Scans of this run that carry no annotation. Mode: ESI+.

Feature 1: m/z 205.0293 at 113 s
MZ = np.array([101.0207,102.9976,116.9871,145.0081,163.0172,163.9766,164.0165,175.1105,178.1214,181.0279,182.0145,186.0357,188.0719])
y = np.array([84,192,58,512,999,67,87,84,65,286,82,121,70])

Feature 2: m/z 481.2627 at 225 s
MZ = np.array([113.1067,151.1308,185.0403,253.0476,267.1123,297.2422,335.9351,436.2456,481.2610])
y = np.array([70,66,45,66,53,61,68,55,999])

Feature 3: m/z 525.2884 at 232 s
MZ = np.array([198.9798,332.8148,338.1112,397.0825,523.2701,525.2870])
y = np.array([66,83,75,70,62,999])

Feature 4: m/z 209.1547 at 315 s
MZ = np.array([97.0300,105.0685,107.0864,108.9554,109.1009,121.0895,122.0980,123.0819,125.0948,135.0796,137.0941,138.0641,138.1019,149.0923,151.0729,153.0908,164.0583,165.0934,181.1089,181.1597,192.1732,193.1280,193.1661,193.1900,203.0655,207.1291,207.1785,209.1536])
y = np.array([81,71,114,89,78,116,163,75,140,111,133,78,82,114,131,115,93,81,81,130,115,75,77,78,78,105,233,999])

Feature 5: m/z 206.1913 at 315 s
MZ = np.array([97.0261,101.0156,102.9971,103.0224,103.0527,105.0703,106.0681,107.0519,107.0798,116.9791,120.0802,121.0068,121.0873,122.0818,134.0961,136.0917,145.0082,163.0196,179.1079,181.1281,188.1164,206.1904])
y = np.array([56,87,50,49,36,43,52,49,38,39,67,78,247,50,49,50,42,37,52,42,87,999])

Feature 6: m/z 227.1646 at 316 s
MZ = np.array([107.0851,125.0950,151.0431,151.0805,153.0905,209.1537,210.1577,227.1640])
y = np.array([36,55,40,33,38,999,165,129])

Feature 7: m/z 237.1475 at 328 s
MZ = np.array([107.0847,109.0663,119.0939,121.0664,123.0804,125.0634,135.0809,137.0615,147.1124,149.0973,163.0733,167.0393,175.1158,179.1043,198.9823,205.0569,206.1633,219.1460,221.1488,223.0317,235.1032,235.1379,235.1643,235.2057,237.1449])
y = np.array([113,73,47,162,62,78,204,72,52,57,110,124,49,79,122,91,119,71,60,69,73,49,46,588,999])

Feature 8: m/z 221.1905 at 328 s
MZ = np.array([106.0725,107.0555,116.0674,119.0197,119.0856,122.0717,123.0783,136.0884,138.0869,149.1359,157.0978,158.0765,161.1016,177.1286,179.1064,181.0311,181.0515,202.1566,203.1532,205.1158,219.1379,219.1720,221.1897])
y = np.array([83,72,78,81,53,102,67,119,67,81,81,97,126,115,144,78,61,78,96,77,153,119,999])

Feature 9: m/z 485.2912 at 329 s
MZ = np.array([96.0860,151.1111,199.1483,233.0751,237.1453,245.0722,249.1591,261.1147,271.1853,275.1237,287.1224,319.2427,337.2498,338.2534,344.1790,349.2077,362.0905,412.2815,413.2825,414.2901,428.2025,430.2935,448.3057,465.2458,466.3142,470.2951,485.2933])
y = np.array([210,243,173,310,365,229,210,317,306,155,140,147,350,284,210,232,217,999,464,140,177,147,302,140,977,195,166])

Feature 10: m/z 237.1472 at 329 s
MZ = np.array([105.0365,105.0732,109.0656,122.0711,124.0822,137.0930,139.9614,163.0751,164.1168,177.1301,178.1332,191.1497,198.9910,202.1198,219.0680,219.0959,219.1423,219.1784,221.1481,226.1552,235.1007,235.1232,235.1696,235.2050,235.2538,237.1453])
y = np.array([77,80,61,54,84,109,78,169,73,81,73,97,76,77,70,80,72,100,99,92,63,63,97,514,73,999])

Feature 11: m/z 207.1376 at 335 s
MZ = np.array([107.0857,108.0786,110.0604,122.0979,124.0756,126.0935,134.1025,135.1008,136.1142,138.0931,145.0136,151.0768,163.0214,178.1621,179.1090,184.9643,191.0766,192.1729,193.1218,194.0909,194.1256,205.1253,205.1598,207.1355])
y = np.array([206,206,201,467,999,507,296,271,301,296,256,236,196,447,206,367,211,377,266,266,482,201,502,407])

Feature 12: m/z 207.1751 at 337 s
MZ = np.array([99.0839,107.0859,108.0798,109.0879,110.1022,122.0972,122.9537,124.0760,125.0850,133.1026,135.1060,138.0854,145.0969,149.1033,153.0954,163.0152,165.0557,166.9668,178.1641,179.1044,180.0697,180.1198,187.1135,189.1231,192.1729,193.1216,197.1295,207.1745])
y = np.array([213,229,297,180,248,590,180,448,168,348,148,284,187,193,190,164,190,148,277,261,177,171,168,261,470,255,210,999])

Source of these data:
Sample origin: Cyanobacteria
Instrument: maXis
Preparation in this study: Crude extracts of field-collected cyanobacteria analysed by LC-MS/MS on a Bruker maXis instrument.
Sample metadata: material: field-collected marine cyanobacteria crude extract; method: maXis LC-MS/MS
Data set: Marine Cyanobacteria of Panamanian and Red Sea Origin
MassIVE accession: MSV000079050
